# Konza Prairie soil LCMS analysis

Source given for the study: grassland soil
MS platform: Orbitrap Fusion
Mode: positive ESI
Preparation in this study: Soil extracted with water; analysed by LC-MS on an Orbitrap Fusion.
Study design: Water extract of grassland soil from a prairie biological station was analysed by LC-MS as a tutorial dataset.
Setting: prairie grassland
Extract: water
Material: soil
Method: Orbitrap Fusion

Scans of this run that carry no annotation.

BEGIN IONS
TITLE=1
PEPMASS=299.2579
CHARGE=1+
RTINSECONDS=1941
66.9371 286
69.0383 763
71.0395 599
80.9733 602
83.0709 766
84.9907 555
90.9777 281
93.0566 275
95.0469 907
97.0358 544
106.9840 268
108.9632 759
118.9610 340
121.1311 518
123.0578 535
127.0400 257
132.9626 330
143.0376 250
145.1262 322
147.0259 493
267.0614 251
268.2346 999
END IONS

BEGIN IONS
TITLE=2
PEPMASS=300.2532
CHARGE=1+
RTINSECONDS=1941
67.0179 194
70.9806 999
80.9228 365
82.9955 566
85.0281 708
94.9701 448
97.0410 365
106.9747 416
108.9991 346
111.0611 421
121.0238 482
125.0393 345
135.0011 551
138.9682 246
149.1323 482
163.0836 365
177.0719 216
205.9233 199
210.1710 696
238.2025 360
247.1909 403
282.0787 243
END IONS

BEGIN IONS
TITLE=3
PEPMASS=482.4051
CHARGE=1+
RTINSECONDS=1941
70.9001 263
85.0743 262
88.9532 999
97.1099 72
110.9831 71
116.0847 85
117.1358 81
133.0553 867
138.8956 81
177.0907 108
227.1751 266
229.1827 92
285.2694 158
294.3436 69
306.3142 62
314.0237 71
329.1840 67
382.9849 96
429.2748 73
438.3816 79
450.2177 98
465.3638 146
END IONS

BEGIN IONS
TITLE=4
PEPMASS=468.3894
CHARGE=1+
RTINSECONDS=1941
56.9392 292
72.9850 137
82.9572 157
84.9867 381
88.9671 999
103.0539 170
133.1265 657
139.0130 125
197.1984 190
214.0781 172
239.1216 208
266.1205 151
271.2050 443
299.1565 243
303.1633 190
314.8832 122
327.6682 157
334.2149 148
344.1735 123
369.1591 134
397.3421 140
433.1098 143
END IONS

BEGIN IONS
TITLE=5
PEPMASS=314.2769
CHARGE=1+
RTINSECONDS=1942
69.0005 144
70.9940 210
80.9909 227
83.0029 115
85.0299 139
90.9774 999
91.9679 698
95.0036 333
97.0480 209
107.1235 125
108.9938 184
111.0564 114
127.9863 136
133.1388 108
135.9610 169
139.1025 113
149.0330 848
150.0398 364
151.9969 143
222.1333 156
279.1595 138
282.2029 245
END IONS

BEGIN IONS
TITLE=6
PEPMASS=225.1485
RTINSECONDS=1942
68.9797 297
80.9826 511
95.0812 942
97.0313 328
99.0093 980
104.9980 349
107.0479 365
109.0662 318
118.9798 312
121.0586 295
123.0336 410
133.0582 304
137.0050 294
146.9794 310
149.0328 607
149.9667 393
150.8722 999
161.0952 278
164.9188 312
178.9841 463
193.0303 445
207.0552 450
END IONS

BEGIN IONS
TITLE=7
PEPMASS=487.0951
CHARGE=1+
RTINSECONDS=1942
83.9235 100
140.0037 999
142.0386 91
167.8480 380
168.8880 87
196.9717 353
198.0751 253
208.0705 80
215.0064 509
227.1738 97
243.0069 532
253.0682 87
255.0896 104
270.9239 84
280.9836 76
340.3478 192
356.1794 238
381.0755 108
390.9754 78
406.0531 72
407.8415 99
413.1667 77
END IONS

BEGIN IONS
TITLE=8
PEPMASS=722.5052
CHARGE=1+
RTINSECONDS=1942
85.0279 112
86.9887 173
88.9879 629
121.0947 339
132.9874 189
134.9267 133
147.0201 197
149.0373 366
165.0897 289
175.1362 139
179.1847 139
191.0466 149
193.1217 194
206.7633 177
208.1095 132
213.1134 106
227.2607 233
247.0766 999
273.0428 111
291.2111 577
292.7027 110
382.4085 106
END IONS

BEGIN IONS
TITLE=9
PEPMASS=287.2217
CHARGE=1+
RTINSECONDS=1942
56.9393 197
68.9443 296
71.0648 258
80.9229 362
82.9296 394
93.0627 198
95.0991 376
97.1128 546
107.0107 431
109.1015 531
111.1374 366
121.0824 467
124.9955 214
135.0629 476
149.0876 476
163.0124 313
194.9340 458
212.9743 219
226.8945 239
229.0491 999
269.1205 286
270.2540 420
END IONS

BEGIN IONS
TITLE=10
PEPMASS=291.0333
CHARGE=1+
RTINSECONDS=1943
251.0123 21
270.9379 318
288.9758 999
END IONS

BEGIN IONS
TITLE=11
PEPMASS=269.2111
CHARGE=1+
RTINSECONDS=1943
56.8907 978
66.9374 218
80.9849 470
83.0078 258
84.9341 999
90.9609 212
92.9956 377
95.0176 495
96.9937 244
106.9610 325
109.0913 324
111.1521 219
121.0562 427
123.1546 195
132.9290 722
135.0754 359
148.9186 397
155.0491 632
195.0026 188
223.1180 433
236.9874 259
251.1048 214
END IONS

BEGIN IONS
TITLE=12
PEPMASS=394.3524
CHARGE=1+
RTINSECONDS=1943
56.9083 229
68.9415 29
70.9709 217
83.0728 27
85.0515 202
88.9911 999
97.0124 75
106.9874 87
120.9067 34
132.9894 427
149.1076 37
150.9249 66
177.1225 64
195.0685 200
270.7973 31
284.9995 28
288.0986 27
302.0155 27
334.1449 45
362.1781 91
376.3876 37
377.3503 29
END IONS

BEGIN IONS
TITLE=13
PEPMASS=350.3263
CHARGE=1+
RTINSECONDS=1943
70.8794 338
85.0021 215
86.9423 59
88.8757 999
100.9206 84
106.9939 80
115.0018 70
133.0482 278
148.8773 56
151.0578 271
182.1354 82
207.0672 134
227.0961 57
258.0493 53
287.0088 88
290.0961 87
300.0610 56
304.0771 48
306.1764 62
318.2136 395
332.1555 170
333.2069 49
END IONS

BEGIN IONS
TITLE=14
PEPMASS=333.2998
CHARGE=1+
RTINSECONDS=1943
70.9830 323
84.9306 405
88.9389 699
95.0320 229
115.1054 255
116.0031 999
118.9635 211
121.0609 262
127.1538 216
137.0513 253
138.9240 272
150.9112 218
185.9724 293
206.1952 211
208.9830 266
212.9933 249
227.0686 231
286.9988 342
297.1810 208
300.8986 661
315.1106 471
316.0005 220
END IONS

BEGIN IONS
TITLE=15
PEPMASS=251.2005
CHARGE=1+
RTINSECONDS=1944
56.9777 422
68.9069 308
81.0133 377
82.9632 339
85.0724 233
95.0524 999
97.0845 264
104.9297 873
107.1006 322
109.0739 345
124.9832 219
135.0043 377
137.0237 304
140.8629 524
145.1597 253
148.9951 314
158.9792 359
162.8331 340
173.0900 254
191.1118 289
205.2235 301
219.0026 924
END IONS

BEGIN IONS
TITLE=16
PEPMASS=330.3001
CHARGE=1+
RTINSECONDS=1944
56.9793 437
70.9998 379
81.0216 632
82.9692 602
85.0591 270
91.0037 834
95.0586 764
96.9995 775
109.0443 999
111.1042 348
123.1018 638
133.0666 260
137.1790 348
141.0479 341
147.0113 257
148.9188 715
151.1568 451
155.0065 439
163.0367 260
224.9617 433
235.1776 301
245.1800 442
END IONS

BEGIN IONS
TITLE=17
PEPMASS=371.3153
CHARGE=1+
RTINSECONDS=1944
70.9347 214
95.0628 109
97.0835 357
99.0468 156
100.9712 844
111.0427 849
121.0507 182
123.0389 179
128.9707 999
133.0268 108
146.8677 611
196.0115 106
214.9418 147
227.1219 162
251.1698 136
268.1547 715
284.8161 151
308.1254 114
311.0657 246
321.0139 122
339.2061 282
353.2097 327
END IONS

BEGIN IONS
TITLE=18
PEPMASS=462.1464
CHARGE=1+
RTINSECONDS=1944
73.0028 91
91.1084 151
148.9958 146
167.0623 127
195.0014 38
224.9771 141
227.0039 43
243.0440 38
324.9730 82
336.2137 41
340.9343 462
343.2800 57
355.1622 39
358.9562 999
361.7701 35
362.9768 40
382.2301 40
409.0889 44
418.2928 65
427.1496 54
430.3154 89
445.1964 38
END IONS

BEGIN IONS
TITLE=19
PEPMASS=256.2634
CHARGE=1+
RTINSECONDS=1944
70.9511 240
82.8946 214
87.9594 907
94.9541 259
102.1053 763
108.9580 228
111.0503 249
116.0677 258
119.1071 215
125.9535 390
146.9616 260
154.1445 225
172.1445 236
181.9503 348
192.0634 298
192.9624 228
195.9774 531
209.9663 999
214.0526 263
224.0199 521
226.0915 249
237.9957 317
END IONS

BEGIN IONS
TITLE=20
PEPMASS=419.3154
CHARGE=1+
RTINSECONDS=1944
56.9573 92
71.0258 253
84.9947 127
118.9017 164
129.9962 64
130.9305 53
136.9390 41
145.0071 40
148.9870 999
151.0067 49
175.0413 43
180.8396 42
201.1037 81
202.0963 68
211.9933 36
237.0970 59
238.0954 45
287.9394 51
355.2054 38
356.2557 36
387.1385 102
401.2773 43
END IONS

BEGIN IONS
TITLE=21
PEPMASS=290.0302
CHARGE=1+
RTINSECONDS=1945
159.9966 30
250.0739 31
270.0781 596
288.0633 999
END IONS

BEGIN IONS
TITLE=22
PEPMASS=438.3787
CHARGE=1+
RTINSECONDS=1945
70.9581 254
73.0353 78
85.0040 209
88.9402 999
102.9867 38
111.0262 49
117.0851 67
133.0174 623
150.9962 72
177.0127 99
195.0235 43
201.1082 45
227.1525 50
239.1082 137
248.2629 38
271.7477 45
328.1194 39
332.2458 40
357.0231 59
374.1885 41
385.0699 37
406.2869 66
END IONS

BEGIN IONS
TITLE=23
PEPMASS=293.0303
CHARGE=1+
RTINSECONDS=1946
66.9591 52
68.9094 28
80.9995 44
95.1083 62
123.1340 28
130.9174 35
135.0560 25
146.9527 26
148.9714 102
160.9630 31
163.0367 26
172.9950 36
187.1103 29
201.1198 26
217.0730 25
229.1409 32
233.0949 30
247.0178 26
261.0894 135
272.9791 397
275.1274 51
290.9615 999
END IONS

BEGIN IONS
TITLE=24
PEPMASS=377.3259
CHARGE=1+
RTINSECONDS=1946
70.0049 157
70.9881 226
74.9809 130
84.8674 179
88.0154 999
88.9715 478
95.0384 210
120.9523 141
122.9905 151
133.0570 308
148.9408 157
187.2104 137
210.9149 150
274.2949 142
285.1031 161
303.0656 137
313.0518 138
317.1664 165
331.0035 151
333.1559 132
345.1503 374
359.1039 154
END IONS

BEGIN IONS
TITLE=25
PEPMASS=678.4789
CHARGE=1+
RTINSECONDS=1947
85.0365 377
88.9520 999
120.9963 139
133.0043 713
143.0118 183
187.0706 179
190.9181 247
193.0868 126
209.1409 148
235.2219 160
245.0512 150
247.1491 771
291.1503 697
292.0218 156
310.8376 142
319.0232 157
331.0571 148
355.1566 141
377.0581 195
378.0121 231
425.9711 169
447.2108 152
END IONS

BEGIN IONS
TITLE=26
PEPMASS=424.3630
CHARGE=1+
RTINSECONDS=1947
56.9722 202
70.9281 251
87.0346 165
88.8818 999
103.0758 351
116.0785 115
120.9043 148
131.0089 104
133.0122 612
146.9557 118
149.0106 139
150.0245 108
205.1141 106
207.1372 124
256.2618 111
273.2294 114
306.9968 102
331.7754 111
343.1881 156
364.8579 118
389.1733 109
392.2993 143
END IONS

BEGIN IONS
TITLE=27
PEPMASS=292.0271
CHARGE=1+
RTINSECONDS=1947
251.9814 23
272.0084 326
289.9934 952
292.0255 999
END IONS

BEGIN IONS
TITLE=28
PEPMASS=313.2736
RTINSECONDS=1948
56.9567 74
68.9237 64
70.9640 78
81.0522 82
82.9047 67
90.9137 999
93.0156 39
94.9136 100
96.9985 72
99.0598 35
107.0540 34
108.9868 111
111.0574 43
120.9785 46
123.0474 64
134.9103 51
137.1361 37
147.0377 53
148.9189 570
151.0326 40
161.0772 36
245.1865 35
END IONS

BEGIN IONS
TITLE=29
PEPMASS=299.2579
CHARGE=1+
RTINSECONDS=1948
56.9417 443
68.9194 803
70.9875 321
80.8864 702
83.0697 566
84.9705 624
93.0207 339
95.0658 798
97.0514 661
98.9948 362
107.0368 367
108.9823 999
110.9964 446
121.0637 486
123.0657 475
136.9887 429
149.0819 299
160.9436 313
188.9566 307
194.0541 405
267.0549 427
268.1869 877
END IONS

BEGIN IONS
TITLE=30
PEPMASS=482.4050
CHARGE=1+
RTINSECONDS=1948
56.9482 181
71.0297 327
84.9595 309
88.9126 999
99.9452 88
109.1331 107
116.9907 92
127.1565 83
132.9542 832
136.9760 123
169.0964 87
177.2024 359
184.0547 162
227.1751 291
254.1062 84
270.0119 117
285.1788 274
286.0275 83
349.0803 95
383.2744 109
418.1966 157
450.1547 76
END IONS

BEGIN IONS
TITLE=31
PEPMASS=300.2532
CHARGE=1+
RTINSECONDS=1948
68.9799 679
70.9324 899
80.9696 429
83.0752 538
85.0678 533
95.0579 712
97.0078 538
107.0384 377
109.1174 431
110.9673 221
120.9877 529
135.0207 302
139.0938 305
149.0958 432
153.0558 270
163.0881 434
167.0260 219
177.0578 283
191.1197 264
210.0715 999
265.0704 274
267.9375 247
END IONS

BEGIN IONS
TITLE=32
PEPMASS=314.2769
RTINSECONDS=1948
68.8984 186
71.0192 234
80.9698 231
83.1163 108
85.0107 189
90.9365 999
91.9896 584
93.0226 130
94.9778 151
96.9380 195
107.1282 134
109.1483 196
121.1272 109
123.0091 200
127.9369 126
148.9558 645
149.8983 350
151.0452 130
151.9821 141
254.0921 130
279.2897 145
282.1148 115
END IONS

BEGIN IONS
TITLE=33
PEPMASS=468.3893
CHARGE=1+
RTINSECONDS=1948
56.9023 150
71.0264 187
85.0866 177
89.0168 999
133.0344 328
164.9608 142
174.8821 155
176.9542 216
197.1808 146
215.2303 134
227.1314 108
257.0655 130
271.1569 272
272.0058 133
349.0757 111
355.2128 139
358.9916 107
386.2254 102
397.2187 162
415.1733 109
433.1922 116
436.3004 343
END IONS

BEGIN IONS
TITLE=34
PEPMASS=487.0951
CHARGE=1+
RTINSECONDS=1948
111.9121 155
139.9970 999
167.8909 356
169.0261 306
177.1248 95
196.9342 519
198.0536 220
214.9772 680
231.1485 124
242.9476 609
256.0395 100
267.9821 104
280.9662 143
297.0281 102
338.1097 112
340.0350 241
356.0948 453
376.4042 109
382.0241 131
400.1663 96
424.2728 95
439.3759 99
END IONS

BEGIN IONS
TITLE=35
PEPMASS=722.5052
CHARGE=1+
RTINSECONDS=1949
70.9957 218
85.0913 299
87.0031 170
88.9102 999
130.8707 362
133.0222 809
148.8583 404
173.9263 229
176.8772 316
193.1049 177
206.0964 190
214.1011 176
247.2208 686
266.9919 201
276.0876 207
285.2573 313
291.2286 873
329.2229 188
404.1038 159
432.7010 179
435.9887 182
447.1265 177
END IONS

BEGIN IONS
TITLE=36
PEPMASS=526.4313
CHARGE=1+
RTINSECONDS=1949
56.9241 230
70.9573 348
88.9522 999
127.0568 271
133.0395 849
139.1070 149
162.9625 145
198.9413 172
206.0775 161
209.0585 177
214.2529 258
227.1093 423
257.1659 136
259.1087 134
279.2576 222
290.1827 131
327.0541 186
374.6773 161
381.3333 145
462.0307 135
463.1757 165
508.2898 157
END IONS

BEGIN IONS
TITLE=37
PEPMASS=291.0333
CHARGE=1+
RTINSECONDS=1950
161.1097 21
250.9753 29
259.0545 22
270.9413 326
289.0273 999
END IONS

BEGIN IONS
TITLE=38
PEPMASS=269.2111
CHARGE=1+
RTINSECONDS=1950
56.9448 999
66.9228 299
68.8796 347
80.9791 412
83.0251 262
84.9223 891
93.0402 215
95.1028 352
96.9901 290
109.0609 297
120.9978 352
123.0328 263
125.0659 180
133.0046 553
135.0264 273
136.9721 197
148.9750 307
154.9345 361
204.9752 184
209.0726 232
222.9762 423
237.0972 253
END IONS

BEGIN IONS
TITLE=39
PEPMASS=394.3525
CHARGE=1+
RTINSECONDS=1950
56.9324 237
69.0075 54
71.0097 253
73.0097 42
82.8869 52
84.9936 239
89.0140 999
97.0256 64
106.9556 96
132.9809 531
148.9702 31
151.0046 187
163.0932 34
177.0431 84
195.0296 244
257.0056 31
271.2553 44
301.9893 33
303.3484 34
334.1203 45
362.2440 60
376.2172 40
END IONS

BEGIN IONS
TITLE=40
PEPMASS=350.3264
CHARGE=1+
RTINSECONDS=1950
56.9467 321
70.9566 298
83.0180 56
85.0119 196
88.9403 999
100.9611 71
107.0481 55
116.0768 73
119.9474 55
133.0364 193
149.1010 62
150.9964 197
207.1261 73
269.1129 57
285.9796 47
287.2036 44
288.1617 58
304.1671 55
306.1882 71
315.0737 94
318.1532 275
332.1410 69
END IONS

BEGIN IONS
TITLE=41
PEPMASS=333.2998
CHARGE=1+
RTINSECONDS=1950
56.9209 796
89.0223 999
99.0123 231
114.9267 444
116.0129 886
123.0480 269
132.9564 420
133.9529 251
137.0976 268
150.9651 237
160.9722 322
182.0018 226
193.0092 266
209.0941 296
241.1367 304
244.9258 379
259.0184 232
273.1265 292
283.0881 387
287.1775 421
301.0204 892
315.0895 590
END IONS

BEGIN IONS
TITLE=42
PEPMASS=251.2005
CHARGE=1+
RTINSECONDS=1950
66.9878 289
68.9036 282
80.9754 269
82.9715 215
93.0966 206
94.9316 999
104.9635 911
106.9789 346
109.0780 281
118.9113 235
121.0758 268
133.0468 285
137.1219 238
139.0919 195
141.0332 505
147.0486 262
148.9430 472
177.0232 198
190.9998 385
218.9698 992
233.1039 280
236.9424 268
END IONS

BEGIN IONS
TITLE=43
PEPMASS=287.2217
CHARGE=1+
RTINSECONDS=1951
56.9817 375
69.0138 615
80.9633 542
85.0402 295
95.0957 609
97.0378 721
104.9939 394
107.1357 466
109.1210 522
110.9195 433
121.0974 582
134.9945 572
139.0769 286
177.0899 364
191.0139 488
195.1022 289
207.8479 289
209.0448 421
223.0175 517
226.9759 358
228.9474 999
269.1255 372
END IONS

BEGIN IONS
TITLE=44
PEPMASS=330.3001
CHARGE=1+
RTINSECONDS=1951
68.9413 527
70.8880 352
80.9078 571
82.9240 719
84.9480 319
90.9381 831
95.0454 939
97.0429 767
109.0250 999
110.9863 340
122.9760 606
133.0999 324
135.0676 301
137.0975 362
146.9936 312
149.0063 895
151.1284 384
165.1452 355
225.0019 318
235.1711 349
245.1459 403
253.1704 365
END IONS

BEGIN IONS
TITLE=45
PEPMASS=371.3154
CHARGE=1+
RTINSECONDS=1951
83.0012 160
96.9735 209
100.9781 956
110.9780 936
123.0731 372
128.9858 999
142.9193 301
146.9452 371
170.9702 123
193.0892 125
215.0359 216
237.0746 154
265.0120 148
268.2350 796
291.0180 125
293.1315 237
307.1414 231
318.1701 150
321.0864 120
325.1771 189
339.1881 474
353.1599 120
END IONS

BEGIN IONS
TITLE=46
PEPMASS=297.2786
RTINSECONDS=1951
54.9351 277
56.9219 393
68.9655 626
80.9903 758
83.0538 427
93.0285 333
94.9698 735
107.1191 453
109.0930 999
111.0482 364
121.0211 679
122.9328 559
133.0621 295
135.0230 652
149.1405 612
190.9706 313
208.9496 433
233.0379 405
247.1554 322
251.1225 290
265.1387 726
279.0814 345
END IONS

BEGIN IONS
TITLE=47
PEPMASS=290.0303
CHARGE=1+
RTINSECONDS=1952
160.0621 28
249.9857 31
270.1028 501
288.0403 999
END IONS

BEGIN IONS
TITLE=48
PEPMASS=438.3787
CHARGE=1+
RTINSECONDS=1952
68.8962 56
71.0855 303
84.9985 301
88.9968 999
96.9843 46
99.0346 35
102.9836 38
106.9258 38
111.1435 40
123.1154 36
132.9817 743
151.0357 40
177.0429 128
183.0712 43
195.0871 59
202.1233 36
220.8278 36
239.1310 116
276.1324 46
303.8335 35
325.0295 41
421.2167 57
END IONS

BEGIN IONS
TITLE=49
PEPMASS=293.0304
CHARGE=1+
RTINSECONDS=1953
66.9755 29
81.0868 82
95.0215 70
106.9331 46
119.1259 29
135.0042 44
145.0453 32
148.9043 106
158.9622 34
161.1065 59
163.1173 32
173.0645 43
187.1194 35
205.0112 30
219.0421 31
229.0316 62
232.9577 31
247.0585 35
261.0256 124
272.9024 347
275.2163 66
290.9987 999
END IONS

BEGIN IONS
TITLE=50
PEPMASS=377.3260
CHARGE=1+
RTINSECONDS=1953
56.9817 364
69.9557 136
70.8919 252
74.8853 203
87.9988 999
88.9913 477
132.9911 146
139.9318 124
144.9039 132
149.0945 198
168.9424 137
180.9952 165
192.9952 130
202.9453 116
212.9211 161
229.0631 151
230.0395 141
257.1042 128
289.9976 207
313.0849 119
327.0517 151
345.1185 223
END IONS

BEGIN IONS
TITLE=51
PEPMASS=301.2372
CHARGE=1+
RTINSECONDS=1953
56.8894 672
68.9880 613
70.9793 302
81.0387 374
83.0409 326
85.0956 214
95.0767 404
97.0596 582
107.0950 343
108.9821 614
111.0340 464
122.9411 234
124.9260 248
135.0126 748
137.0690 211
159.0768 300
191.0952 561
209.1563 431
223.0877 352
240.2694 461
283.1737 224
284.2412 999
END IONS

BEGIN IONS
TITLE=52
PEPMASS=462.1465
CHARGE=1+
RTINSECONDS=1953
91.0611 117
105.1461 48
148.9444 157
163.0280 36
166.9855 148
170.8885 34
201.1292 57
222.8606 38
225.0301 56
229.0328 34
231.0830 35
261.0693 32
279.0325 39
325.0136 115
340.9869 459
358.8149 999
362.8174 31
373.0778 63
380.7853 32
399.1629 52
426.1935 42
445.2117 40
END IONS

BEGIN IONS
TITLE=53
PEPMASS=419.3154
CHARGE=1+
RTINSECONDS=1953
70.9900 284
84.8701 198
119.0263 144
127.1425 51
127.9791 43
130.1513 89
131.0236 37
144.8945 37
147.0950 41
148.9557 999
181.0509 58
188.0215 52
200.9443 69
251.1328 41
256.7534 36
300.1896 40
310.8846 43
327.1700 50
341.2041 42
354.9930 63
359.1278 37
387.1625 89
END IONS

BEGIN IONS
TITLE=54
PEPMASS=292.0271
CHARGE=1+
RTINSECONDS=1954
159.9608 26
251.9719 31
272.0692 360
290.0343 999
END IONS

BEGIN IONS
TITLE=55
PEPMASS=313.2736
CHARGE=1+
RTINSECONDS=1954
56.8989 70
67.0010 37
69.0320 78
70.8918 62
81.0206 95
82.9383 98
85.0744 53
90.9443 999
93.0480 30
95.0475 91
97.0447 97
107.0466 36
109.0213 107
111.0550 42
121.0278 38
123.1368 47
135.1113 37
137.1215 51
141.0959 30
146.9828 51
148.9059 593
161.0345 34
END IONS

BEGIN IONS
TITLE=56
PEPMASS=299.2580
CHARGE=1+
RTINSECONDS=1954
56.9513 572
68.9474 533
70.9400 310
80.9553 700
83.0780 576
95.0701 749
97.0415 508
109.0695 637
111.0230 272
119.0414 263
122.9937 406
133.0778 290
137.1295 260
143.0630 279
146.8988 307
149.0394 289
192.9787 377
193.9966 453
221.0572 319
239.0214 285
268.1978 999
299.2541 717
END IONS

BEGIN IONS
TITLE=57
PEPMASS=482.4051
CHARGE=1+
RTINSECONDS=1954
56.9308 167
71.0196 246
84.9984 165
86.8630 68
88.8796 999
97.0812 97
133.0296 686
135.0909 57
169.1412 109
176.9811 155
211.2569 142
213.1462 80
214.1628 109
227.1371 254
254.0977 58
283.1263 69
285.1532 175
294.9636 60
326.9710 77
401.1758 67
418.9294 81
450.1924 81
END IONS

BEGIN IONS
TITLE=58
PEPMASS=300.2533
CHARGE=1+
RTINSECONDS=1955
56.9229 999
68.9865 597
71.0110 831
80.9591 385
83.0263 390
84.9288 664
93.0220 237
94.9861 399
97.0218 354
107.0760 290
108.9723 303
111.0684 292
121.0957 469
122.9643 285
135.0898 384
149.0211 523
162.9007 328
210.1700 768
223.0985 235
247.1860 318
265.1339 255
268.1168 343
END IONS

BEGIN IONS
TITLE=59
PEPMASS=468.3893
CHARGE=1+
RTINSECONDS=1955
56.9682 286
70.9282 128
84.9325 363
89.0417 999
95.0170 137
104.1016 136
133.0771 704
154.9944 106
177.0550 139
189.0333 130
271.1864 452
289.0778 116
303.1011 117
325.0480 128
335.0989 139
364.0397 102
369.2843 150
388.1672 98
397.1959 108
424.1511 134
433.1304 139
436.3146 138
END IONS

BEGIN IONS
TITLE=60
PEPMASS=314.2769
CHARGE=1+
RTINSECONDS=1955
56.9231 208
68.9536 191
71.0183 217
80.9523 172
85.0283 217
90.9819 999
91.9612 622
94.9674 233
96.0322 122
97.1133 156
109.1311 220
110.1509 129
136.0691 114
137.0896 138
148.9388 495
149.9403 375
250.9941 146
261.0704 112
279.1058 118
282.0321 175
296.0503 141
296.9741 129
END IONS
